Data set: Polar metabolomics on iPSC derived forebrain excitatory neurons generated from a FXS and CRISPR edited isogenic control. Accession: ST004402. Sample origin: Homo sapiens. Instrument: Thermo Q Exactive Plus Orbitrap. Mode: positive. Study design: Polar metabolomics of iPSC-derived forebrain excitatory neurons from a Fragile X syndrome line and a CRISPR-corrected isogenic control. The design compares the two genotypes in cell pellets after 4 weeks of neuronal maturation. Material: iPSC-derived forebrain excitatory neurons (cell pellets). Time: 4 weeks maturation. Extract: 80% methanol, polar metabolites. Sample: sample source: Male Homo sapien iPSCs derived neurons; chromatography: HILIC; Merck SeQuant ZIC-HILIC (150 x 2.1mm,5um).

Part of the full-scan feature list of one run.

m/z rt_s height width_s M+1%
183.113 220 3.6e4 15 -
83.086 220 3.5e4 23 -
295.227 220 3.3e4 12 -
150.128 222 1.5e5 88 -
131.082 222 5.6e4 22 -
248.176 222 5.2e4 20 -
181.097 222 5.1e4 17 -
208.170 222 4.5e4 43 -
184.181 222 3.2e4 10 -
134.118 222 2.9e4 13 -
252.109 223 1.4e5 20 -
210.196 223 1.3e5 61 -
148.076 223 3.8e4 29 -
199.108 223 3.3e4 15 -
188.164 225 9.7e4 19 -
179.120 225 9.1e4 52 -
178.098 225 7.8e4 44 -
157.988 225 5.0e4 68 -
133.080 225 4.7e4 12 -
763.603 225 3.9e4 16 -
134.081 225 3.2e4 7 -
139.050 226 3.5e5 19 -
182.085 226 2.0e5 83 23
244.154 226 1.5e5 28 -
206.093 226 8.2e4 26 -
388.342 226 5.3e4 41 -
93.045 226 5.1e4 13 -
132.089 226 4.0e4 46 -
234.918 226 3.7e4 20 -
663.453 226 3.3e4 13 -
343.306 227 5.4e4 43 -
165.102 227 5.3e4 81 -
176.107 227 4.3e4 13 -
112.040 227 3.5e4 38 -
208.097 227 3.3e4 16 -
207.124 229 4.3e4 23 -
111.044 229 3.6e4 22 -
144.077 229 3.4e4 19 -
100.087 229 2.8e4 19 -
162.103 230 8.6e4 51 -
